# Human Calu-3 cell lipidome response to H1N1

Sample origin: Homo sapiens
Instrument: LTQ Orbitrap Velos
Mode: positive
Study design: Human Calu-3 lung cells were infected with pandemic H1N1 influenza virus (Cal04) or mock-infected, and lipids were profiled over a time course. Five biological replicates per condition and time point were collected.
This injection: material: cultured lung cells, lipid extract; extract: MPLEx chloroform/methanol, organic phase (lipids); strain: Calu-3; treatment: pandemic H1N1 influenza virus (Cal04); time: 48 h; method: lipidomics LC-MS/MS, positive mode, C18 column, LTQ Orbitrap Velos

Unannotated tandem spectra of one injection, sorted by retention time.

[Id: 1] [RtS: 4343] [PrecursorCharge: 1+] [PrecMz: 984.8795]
[95.0843 27]
[97.0999 12]
[109.0998 20]
[121.0995 16]
[123.1151 11]
[135.1149 15]
[149.1303 8]
[265.2487 21]
[575.4949 8]
[601.5106 11]
[603.5255 54]
[657.5721 11]
[685.6022 100]
[687.6185 13]

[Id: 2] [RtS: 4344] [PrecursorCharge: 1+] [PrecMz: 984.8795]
[575.5347 6]
[601.5524 10]
[603.6909 42]
[629.6586 6]
[631.6459 5]
[657.6915 9]
[659.6701 4]
[663.7392 3]
[685.6414 100]
[687.7854 7]
[711.6566 4]
[713.7145 6]
[949.8790 5]
[967.9115 52]

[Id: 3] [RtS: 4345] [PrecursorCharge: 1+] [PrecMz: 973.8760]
[406.2638 91]
[442.2899 71]
[628.0853 58]
[645.7760 71]
[648.7858 66]
[673.9032 92]
[695.7660 63]
[787.1279 59]
[871.5005 59]
[913.6182 59]
[915.9489 62]
[916.9398 61]
[955.0332 100]
[966.6619 89]

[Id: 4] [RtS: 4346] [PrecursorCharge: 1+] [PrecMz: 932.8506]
[95.0843 27]
[97.1000 14]
[109.0998 21]
[121.0997 10]
[123.1152 11]
[135.1150 11]
[265.2490 19]
[549.4797 12]
[577.5100 40]
[603.5261 15]
[605.5417 58]
[631.5568 37]
[633.5724 100]
[659.5872 50]

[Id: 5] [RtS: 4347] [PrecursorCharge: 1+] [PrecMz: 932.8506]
[549.5427 12]
[551.5791 4]
[577.6151 42]
[579.6041 3]
[603.6064 17]
[605.6224 65]
[607.7078 2]
[631.6460 46]
[633.6467 100]
[659.6240 43]
[661.6616 7]
[687.6680 6]
[897.9341 2]
[915.8652 31]

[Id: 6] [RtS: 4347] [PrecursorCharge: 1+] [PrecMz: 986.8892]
[95.0843 47]
[97.0998 22]
[109.0997 33]
[121.0996 23]
[135.1147 21]
[265.2489 23]
[602.5135 22]
[603.5214 31]
[604.5283 39]
[605.5306 31]
[685.5997 25]
[686.6053 74]
[687.6093 100]
[689.6246 31]

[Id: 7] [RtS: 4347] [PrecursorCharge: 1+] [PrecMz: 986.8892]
[601.5533 7]
[602.6252 17]
[603.5997 16]
[604.6300 25]
[605.6694 19]
[659.6005 9]
[685.8284 16]
[686.6606 51]
[687.6716 60]
[688.7446 13]
[689.6853 16]
[951.9961 14]
[969.0437 22]
[969.9453 100]

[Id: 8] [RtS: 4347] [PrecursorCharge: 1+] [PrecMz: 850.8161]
[95.0845 19]
[109.0995 11]
[121.1000 7]
[123.1153 7]
[184.0705 25]
[239.2328 10]
[265.2474 9]
[399.9901 9]
[550.4833 7]
[551.4957 35]
[552.4975 56]
[577.5087 49]
[578.5139 100]
[675.9385 10]

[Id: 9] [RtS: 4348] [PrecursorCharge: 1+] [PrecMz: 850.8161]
[513.7023 5]
[530.3972 5]
[550.9415 11]
[551.7096 17]
[552.6318 57]
[577.6218 18]
[578.5614 100]
[580.6332 7]
[606.6698 7]
[665.2138 5]
[795.0840 6]
[816.9135 6]
[833.9902 8]
[834.6860 7]

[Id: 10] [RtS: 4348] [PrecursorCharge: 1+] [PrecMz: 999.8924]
[505.3791 6]
[536.6034 5]
[620.7372 6]
[671.9235 6]
[732.7644 6]
[742.6162 5]
[756.6923 6]
[769.6777 5]
[940.0905 6]
[954.6815 6]
[981.1794 15]
[981.9182 29]
[982.9817 11]
[999.8790 100]

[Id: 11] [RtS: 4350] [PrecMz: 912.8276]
[599.5350 32]
[600.6509 36]
[601.5798 23]
[602.6848 14]
[607.6260 15]
[627.7445 55]
[628.5305 100]
[629.6497 51]
[630.6068 43]
[655.7104 19]
[656.5826 30]
[658.4711 20]
[894.7756 12]
[895.8461 24]

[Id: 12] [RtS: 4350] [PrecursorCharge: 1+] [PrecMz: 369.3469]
[95.0844 10]
[109.0998 13]
[123.1152 7]
[135.1150 19]
[147.1148 24]
[149.1304 9]
[161.1302 21]
[175.1455 10]
[189.1609 7]
[203.1763 7]
[215.1761 8]
[243.2071 9]
[259.2383 9]
[369.3464 100]

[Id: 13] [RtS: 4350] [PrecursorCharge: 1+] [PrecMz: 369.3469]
[147.0520 36]
[161.0653 49]
[175.1195 37]
[189.1096 36]
[203.2364 42]
[215.1160 40]
[219.2094 36]
[229.2131 36]
[233.1900 54]
[243.1566 100]
[257.2172 55]
[259.2015 63]
[273.2126 51]
[287.2636 70]

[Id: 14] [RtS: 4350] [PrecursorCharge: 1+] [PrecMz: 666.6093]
[98.0155 12]
[134.9322 14]
[219.0844 15]
[220.7911 17]
[260.9262 12]
[262.8791 15]
[311.2893 100]
[476.7378 14]
[497.2664 23]
[498.2671 30]
[550.8527 25]
[553.3346 26]
[554.3306 20]
[660.5583 14]

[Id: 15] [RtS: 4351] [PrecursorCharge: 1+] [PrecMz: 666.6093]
[311.3181 43]
[353.2494 51]
[369.2758 34]
[390.7201 32]
[484.5845 66]
[511.8817 39]
[523.7229 54]
[553.4844 53]
[584.6827 28]
[590.0837 67]
[607.7977 78]
[608.8214 62]
[621.5772 65]
[649.1677 100]

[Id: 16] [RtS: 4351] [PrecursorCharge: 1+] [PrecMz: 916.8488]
[95.0841 100]
[97.1001 64]
[109.0998 65]
[111.1146 38]
[121.0989 40]
[123.1152 28]
[135.1151 27]
[137.1300 26]
[149.1305 35]
[184.0705 72]
[216.1399 17]
[397.1424 17]
[617.5476 29]
[631.5455 18]

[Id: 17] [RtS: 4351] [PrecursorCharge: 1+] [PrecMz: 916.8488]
[578.6459 21]
[603.7217 24]
[604.7020 51]
[605.7806 35]
[606.7109 33]
[631.7529 49]
[632.7200 97]
[633.7099 61]
[634.6926 90]
[659.7285 67]
[660.6797 100]
[662.6251 22]
[688.7264 27]
[899.0160 43]

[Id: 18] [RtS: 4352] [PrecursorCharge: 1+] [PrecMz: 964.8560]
[597.5148 19]
[599.6475 16]
[619.6244 100]
[625.7239 48]
[653.6080 27]
[654.6855 13]
[679.6560 35]
[681.6511 62]
[682.6259 39]
[683.6924 22]
[684.8252 16]
[707.6582 34]
[708.5836 16]
[947.9420 68]

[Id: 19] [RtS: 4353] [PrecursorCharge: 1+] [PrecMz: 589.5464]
[93.0688 12]
[95.0843 45]
[97.0999 100]
[109.0996 33]
[111.1153 45]
[121.0997 21]
[123.1151 20]
[125.1311 11]
[135.1145 17]
[149.1305 9]
[151.1458 6]
[263.2322 10]
[321.2775 6]
[589.5533 21]

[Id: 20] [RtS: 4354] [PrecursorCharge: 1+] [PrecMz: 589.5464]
[149.1522 17]
[169.1591 14]
[177.1257 13]
[245.1758 12]
[247.3085 12]
[251.2776 12]
[263.2443 14]
[265.2788 22]
[291.2408 25]
[305.3504 13]
[307.2921 100]
[309.2863 29]
[531.5309 12]
[571.6314 18]

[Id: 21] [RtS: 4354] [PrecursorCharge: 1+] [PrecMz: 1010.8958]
[95.0844 71]
[97.1000 25]
[109.0998 57]
[121.0996 43]
[123.1153 31]
[135.1151 40]
[265.2490 25]
[601.5106 55]
[627.5248 33]
[629.5416 26]
[685.6033 25]
[687.6199 34]
[711.6194 100]
[713.6349 78]

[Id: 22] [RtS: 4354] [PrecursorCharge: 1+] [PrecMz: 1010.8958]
[599.5238 6]
[601.5721 16]
[603.5236 5]
[627.5546 13]
[629.5886 9]
[655.7230 4]
[683.6809 8]
[685.6666 9]
[687.6545 13]
[711.6702 39]
[713.6862 20]
[975.9452 11]
[993.2449 9]
[993.9482 100]

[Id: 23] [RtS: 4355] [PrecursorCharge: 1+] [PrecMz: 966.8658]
[617.5504 11]
[619.7122 7]
[620.7120 20]
[621.7023 15]
[626.8513 5]
[639.5472 5]
[667.6715 5]
[680.6622 4]
[681.7062 12]
[682.7073 4]
[683.6147 7]
[685.7705 4]
[708.9060 5]
[949.8414 100]

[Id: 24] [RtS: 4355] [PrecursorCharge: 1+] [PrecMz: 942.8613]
[95.0844 69]
[97.1002 42]
[109.0999 70]
[121.0989 14]
[123.1153 35]
[135.1147 23]
[137.1310 20]
[184.0704 100]
[313.2697 22]
[603.9392 15]
[612.5696 20]
[630.5807 33]
[658.5770 16]
[686.6111 26]

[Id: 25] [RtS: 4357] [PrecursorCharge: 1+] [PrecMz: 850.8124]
[304.1696 9]
[421.2445 12]
[523.4865 4]
[551.6146 91]
[552.4523 21]
[577.6936 100]
[579.6594 21]
[585.4043 6]
[605.6330 10]
[606.3904 7]
[633.6429 10]
[804.4829 18]
[833.0284 23]
[833.9707 9]

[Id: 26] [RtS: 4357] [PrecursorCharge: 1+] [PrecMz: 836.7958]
[538.3727 21]
[578.4850 50]
[579.6169 22]
[639.7362 36]
[753.0122 31]
[777.6766 18]
[780.5632 19]
[783.7249 34]
[804.7373 62]
[806.3176 28]
[811.1357 40]
[812.0730 43]
[816.7460 23]
[819.7168 100]

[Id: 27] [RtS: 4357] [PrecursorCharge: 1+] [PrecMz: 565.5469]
[127.1538 19]
[141.1431 15]
[155.1157 22]
[169.0941 16]
[183.1277 36]
[197.1789 40]
[225.2001 24]
[239.1484 22]
[267.2567 14]
[281.2436 46]
[291.3069 36]
[297.2206 34]
[309.3199 100]
[547.6346 25]

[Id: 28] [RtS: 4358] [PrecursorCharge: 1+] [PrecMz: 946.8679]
[95.0843 50]
[97.0999 30]
[109.0997 36]
[123.1152 23]
[563.4947 34]
[577.5104 45]
[591.5248 39]
[605.5416 30]
[619.5568 35]
[633.5725 32]
[645.5727 31]
[647.5880 100]
[659.5876 22]
[673.6028 78]

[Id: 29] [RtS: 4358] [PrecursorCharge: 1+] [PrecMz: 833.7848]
[95.0844 3]
[97.1000 5]
[106.8806 3]
[111.1158 5]
[120.8507 3]
[129.9152 2]
[184.0704 100]
[185.0740 29]
[186.0746 14]
[257.2469 4]
[271.2614 3]
[312.0279 3]
[525.1374 3]
[763.4037 3]

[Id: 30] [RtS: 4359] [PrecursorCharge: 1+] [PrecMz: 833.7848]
[271.3293 1]
[355.1093 2]
[537.6257 8]
[549.4148 7]
[551.5699 20]
[563.5452 31]
[565.5295 11]
[577.5498 100]
[579.5508 1]
[591.5540 11]
[605.6750 5]
[633.8237 2]
[754.5366 1]
[825.1602 1]

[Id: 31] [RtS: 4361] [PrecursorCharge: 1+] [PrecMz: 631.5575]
[93.0687 16]
[95.0843 87]
[97.0999 51]
[107.0841 18]
[109.0998 60]
[111.1153 26]
[121.0995 50]
[123.1151 29]
[135.1149 46]
[137.1306 12]
[149.1303 22]
[265.2487 21]
[293.2796 22]
[631.5558 100]

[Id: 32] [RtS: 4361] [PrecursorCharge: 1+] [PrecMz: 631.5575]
[135.0415 10]
[149.1813 8]
[247.2121 15]
[265.2223 64]
[275.3100 14]
[293.2411 100]
[301.3116 8]
[319.3178 8]
[321.2737 35]
[341.3410 17]
[349.3346 55]
[375.3303 10]
[557.5610 41]
[575.5564 11]

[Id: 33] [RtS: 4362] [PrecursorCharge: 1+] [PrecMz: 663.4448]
[321.2734 1]
[349.3009 1]
[351.4198 1]
[521.4245 1]
[551.3868 13]
[607.4083 100]
[608.4579 3]
[645.6651 3]
[646.5557 1]

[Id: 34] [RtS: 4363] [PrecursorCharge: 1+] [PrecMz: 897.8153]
[95.0843 24]
[105.0685 11]
[109.0998 18]
[119.0840 15]
[121.0994 17]
[131.0838 13]
[133.0993 27]
[147.1147 11]
[184.0705 18]
[189.1612 12]
[203.1763 41]
[217.1917 25]
[297.2536 22]
[315.2638 100]

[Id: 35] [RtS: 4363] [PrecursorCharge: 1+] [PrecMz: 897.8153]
[297.3265 4]
[315.2271 25]
[371.4067 5]
[559.5695 5]
[565.5930 100]
[587.7327 5]
[613.6005 38]
[627.6088 10]
[629.6391 22]
[641.7030 55]
[655.6559 21]
[657.6555 23]
[879.8306 18]
[880.8359 5]

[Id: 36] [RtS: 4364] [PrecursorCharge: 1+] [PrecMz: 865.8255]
[538.7727 19]
[552.6178 13]
[564.5403 24]
[565.6086 33]
[566.7341 38]
[577.6748 19]
[578.6617 16]
[580.7521 16]
[591.5947 42]
[592.7228 74]
[606.6761 15]
[807.6608 12]
[848.0269 45]
[848.8821 100]

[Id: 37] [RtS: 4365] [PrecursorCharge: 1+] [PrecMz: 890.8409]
[563.5222 7]
[590.7608 11]
[591.6782 49]
[592.7025 76]
[595.0892 11]
[605.5922 10]
[606.6359 8]
[617.7156 16]
[618.7095 57]
[663.5278 8]
[803.4484 7]
[812.3492 7]
[874.9169 100]
[890.8367 16]

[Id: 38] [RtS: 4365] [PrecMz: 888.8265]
[240.3036 15]
[268.3033 30]
[505.8724 6]
[537.6370 13]
[565.6648 36]
[577.5833 15]
[589.6467 23]
[603.6329 100]
[604.7380 12]
[605.6908 45]
[615.6832 7]
[631.6796 84]
[870.7134 25]
[871.9780 30]

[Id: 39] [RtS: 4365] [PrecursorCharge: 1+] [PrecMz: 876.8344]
[95.0843 14]
[97.1000 9]
[109.0998 13]
[111.1153 4]
[121.0997 6]
[123.1151 5]
[135.1150 7]
[184.0715 5]
[239.2341 5]
[247.2380 5]
[265.2486 16]
[575.5009 5]
[577.5106 100]
[603.5259 47]

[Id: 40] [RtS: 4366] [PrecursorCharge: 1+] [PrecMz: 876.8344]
[564.2799 15]
[564.9052 34]
[565.9187 14]
[577.6160 59]
[579.6184 18]
[592.6774 21]
[593.7900 17]
[607.7367 23]
[619.7463 100]
[620.6607 59]
[621.8385 12]
[634.0391 13]
[818.7341 29]
[860.7904 12]

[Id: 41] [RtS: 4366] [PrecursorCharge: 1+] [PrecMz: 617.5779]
[93.0688 4]
[95.0844 28]
[97.1000 100]
[107.0843 4]
[109.0998 20]
[111.1155 51]
[121.0996 10]
[123.1152 10]
[125.1309 10]
[135.1150 9]
[137.1305 5]
[149.1305 5]
[293.2791 4]
[617.5829 8]

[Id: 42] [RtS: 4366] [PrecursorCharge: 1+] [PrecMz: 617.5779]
[135.0762 9]
[149.0608 18]
[151.0656 9]
[163.1437 9]
[177.0770 10]
[191.1075 9]
[219.2184 9]
[289.3250 29]
[307.2451 100]
[317.3771 26]
[321.3852 8]
[335.2980 57]
[349.3515 15]
[599.5325 11]

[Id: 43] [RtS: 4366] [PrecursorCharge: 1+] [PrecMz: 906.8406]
[95.0844 11]
[97.1001 5]
[109.0999 8]
[135.1146 4]
[184.0707 100]
[265.2489 4]
[577.5093 10]
[579.5223 8]
[604.5331 3]
[605.5406 30]
[606.5472 9]
[607.5545 22]
[633.5709 17]
[635.5933 5]

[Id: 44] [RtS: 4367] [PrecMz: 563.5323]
[95.0843 22]
[97.0999 66]
[109.0997 16]
[111.1153 37]
[121.0995 6]
[123.1152 10]
[125.1306 7]
[135.1147 5]
[137.1305 4]
[239.2325 5]
[247.2388 5]
[265.2493 7]
[307.2954 6]
[563.5318 100]

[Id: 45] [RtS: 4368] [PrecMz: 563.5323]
[123.0962 8]
[135.0373 13]
[137.0772 9]
[149.0380 7]
[151.1101 7]
[163.1380 11]
[191.2007 11]
[205.2048 9]
[225.1485 10]
[263.2953 7]
[281.1938 18]
[289.2376 48]
[297.2716 9]
[307.2291 100]

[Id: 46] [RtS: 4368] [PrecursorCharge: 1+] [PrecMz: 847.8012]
[281.2244 5]
[285.2904 10]
[537.5740 9]
[548.5605 4]
[551.7962 6]
[563.5534 52]
[565.6779 17]
[576.7383 4]
[579.7258 14]
[591.5878 100]
[592.2744 10]
[749.7458 3]
[793.7168 3]
[830.7981 7]

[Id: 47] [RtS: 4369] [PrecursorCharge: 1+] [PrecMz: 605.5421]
[93.0687 11]
[95.0844 100]
[97.1000 54]
[107.0841 10]
[109.0998 71]
[111.1154 23]
[121.0996 32]
[123.1152 29]
[135.1150 28]
[137.1306 13]
[149.1304 13]
[265.2488 8]
[293.2794 12]
[605.5411 54]

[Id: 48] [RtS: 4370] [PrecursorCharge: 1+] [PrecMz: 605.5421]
[135.0891 7]
[149.1297 8]
[239.1801 41]
[247.2135 16]
[249.2650 7]
[265.2388 61]
[266.3255 8]
[267.2940 21]
[275.3189 22]
[293.2575 100]
[313.2944 6]
[321.3537 20]
[349.3801 29]
[531.6775 22]

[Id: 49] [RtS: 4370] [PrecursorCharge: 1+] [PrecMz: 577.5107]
[95.0844 46]
[97.1000 22]
[107.0843 6]
[109.0998 36]
[111.1155 10]
[121.0996 17]
[123.1153 18]
[135.1150 18]
[137.1306 8]
[149.1304 10]
[239.2332 13]
[247.2387 8]
[265.2491 19]
[577.5107 100]

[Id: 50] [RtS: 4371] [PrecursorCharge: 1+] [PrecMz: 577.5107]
[135.0896 9]
[137.1551 5]
[149.1168 6]
[151.1443 4]
[163.1178 5]
[165.0609 7]
[239.2177 48]
[247.2527 17]
[265.2014 100]
[303.2367 4]
[313.2851 9]
[321.2766 22]
[503.5630 15]
[559.4388 4]

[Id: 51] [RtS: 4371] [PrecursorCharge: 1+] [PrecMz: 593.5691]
[95.0843 47]
[97.1000 100]
[98.1032 32]
[99.1152 10]
[109.0998 31]
[110.1028 10]
[111.1153 47]
[112.1185 18]
[123.1150 14]
[125.1310 9]
[135.1147 19]
[265.2486 11]
[266.2515 13]
[593.5692 59]

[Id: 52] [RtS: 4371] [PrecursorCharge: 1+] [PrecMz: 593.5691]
[127.1020 27]
[149.1798 29]
[183.1913 49]
[253.2488 70]
[254.2859 49]
[281.3316 46]
[307.3650 41]
[308.2372 26]
[309.3409 100]
[310.2915 74]
[323.3160 54]
[324.2060 35]
[335.2729 34]
[364.4454 31]

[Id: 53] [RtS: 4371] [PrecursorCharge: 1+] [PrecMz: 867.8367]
[537.5188 27]
[565.6030 17]
[566.6935 68]
[589.5608 25]
[592.6587 34]
[593.7991 60]
[594.6325 69]
[613.7050 14]
[615.6970 18]
[807.7092 43]
[824.0295 20]
[849.7605 100]
[850.8544 70]
[852.1598 29]

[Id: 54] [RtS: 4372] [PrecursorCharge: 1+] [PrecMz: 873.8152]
[95.0843 28]
[97.0999 65]
[109.0997 21]
[111.1152 43]
[121.0994 9]
[123.1150 18]
[125.1309 9]
[135.1147 16]
[149.1300 10]
[184.0704 100]
[185.0745 12]
[257.2436 26]
[265.2473 9]
[873.8038 13]

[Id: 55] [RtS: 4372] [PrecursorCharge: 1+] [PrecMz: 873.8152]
[321.2177 4]
[349.3638 4]
[537.5133 4]
[563.5731 57]
[577.6277 7]
[589.5611 16]
[591.5707 80]
[603.6407 10]
[605.5568 14]
[617.6001 100]
[619.6962 7]
[631.5940 17]
[645.6996 7]
[855.9188 5]

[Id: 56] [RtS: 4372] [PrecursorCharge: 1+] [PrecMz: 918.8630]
[564.5879 12]
[565.6554 5]
[590.6526 6]
[591.6622 11]
[592.6510 4]
[605.6376 7]
[617.6965 13]
[618.6834 12]
[619.5981 21]
[644.5792 4]
[645.6370 10]
[901.0205 7]
[901.9010 100]
[903.0444 4]

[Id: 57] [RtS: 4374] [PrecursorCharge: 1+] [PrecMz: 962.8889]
[95.0844 45]
[97.1000 24]
[109.0998 34]
[123.1151 19]
[577.5097 31]
[578.5142 87]
[579.5174 66]
[606.5438 19]
[607.5497 20]
[661.5977 39]
[662.6067 76]
[663.6095 100]
[688.6216 59]
[689.6258 93]

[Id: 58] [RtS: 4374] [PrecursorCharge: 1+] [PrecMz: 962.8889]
[577.5783 38]
[578.5775 90]
[579.5409 65]
[606.5614 25]
[607.6029 21]
[634.6200 16]
[635.6602 14]
[660.6615 20]
[661.6677 49]
[662.6522 92]
[663.6503 100]
[688.6759 59]
[689.6517 86]
[945.9149 78]

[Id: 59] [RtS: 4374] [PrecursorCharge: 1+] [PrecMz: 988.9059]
[95.0844 29]
[97.1000 21]
[109.0999 19]
[121.0994 17]
[135.1151 15]
[265.2488 19]
[266.2527 14]
[603.5235 14]
[604.5297 41]
[605.5328 31]
[687.6174 20]
[688.6218 74]
[689.6256 100]
[715.6429 12]

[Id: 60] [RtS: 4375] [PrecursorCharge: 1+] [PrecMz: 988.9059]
[578.6006 10]
[579.5923 8]
[603.5528 23]
[604.6014 47]
[605.5743 34]
[632.7090 8]
[660.6345 14]
[661.7018 11]
[687.6903 25]
[688.6918 100]
[689.6887 86]
[715.7195 12]
[970.9438 37]
[971.9489 49]
